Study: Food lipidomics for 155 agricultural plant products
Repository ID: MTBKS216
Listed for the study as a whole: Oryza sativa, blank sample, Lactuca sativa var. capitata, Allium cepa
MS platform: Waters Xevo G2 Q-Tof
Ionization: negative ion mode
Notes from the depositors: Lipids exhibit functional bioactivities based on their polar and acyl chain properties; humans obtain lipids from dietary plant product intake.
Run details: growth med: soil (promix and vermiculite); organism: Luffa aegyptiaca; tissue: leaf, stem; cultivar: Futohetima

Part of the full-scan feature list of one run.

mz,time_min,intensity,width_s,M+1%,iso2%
219.8426,0.10,1.2e3,2,-,-
219.8464,0.14,1.3e3,6,-,-
468.2151,0.23,8.7e2,8,-,-
461.1095,0.25,3.7e4,7,23,5
341.0897,0.25,1.4e4,8,12,2
431.0988,0.25,1.2e4,5,-,-
369.1193,0.25,7.6e3,6,18,-
134.0470,0.25,5.7e3,5,-,-
325.0935,0.25,4.2e3,7,-,-
511.2191,0.25,4.1e3,6,26,10
249.1245,0.25,4.0e3,7,-,-
503.1211,0.25,3.0e3,9,26,-
413.1449,0.25,2.6e3,7,-,-
459.0935,0.25,2.3e3,5,-,-
323.0764,0.25,2.2e3,8,-,-
419.1016,0.25,1.9e3,7,-,-
281.0667,0.25,1.8e3,7,-,-
563.2130,0.25,1.8e3,7,-,-
441.1772,0.25,1.5e3,7,-,-
399.1307,0.25,1.4e3,7,-,-
339.0721,0.25,1.4e3,7,-,-
179.0358,0.25,1.3e3,7,-,-
457.1703,0.25,1.2e3,7,-,-
251.0565,0.25,1.2e3,7,-,-
456.1327,0.25,8.1e2,8,48,-
173.0090,0.29,2.8e4,6,-,-
142.9987,0.29,1.4e4,6,-,-
112.9882,0.29,6.7e3,6,-,-
383.1335,0.29,3.1e3,7,-,-
549.2332,0.29,2.9e3,6,-,-
129.0180,0.29,2.8e3,6,-,-
547.2211,0.29,2.5e3,7,-,-
219.0495,0.29,1.6e3,6,-,-
427.1642,0.29,1.4e3,7,-,-
411.1319,0.29,1.1e3,6,-,-
111.0077,0.29,1.1e3,6,-,-
397.1494,0.29,1.1e3,6,-,-
137.0264,0.29,8.1e2,6,-,-
445.0804,0.33,1.9e3,10,22,-
100.9334,0.34,9.6e2,7,-,-
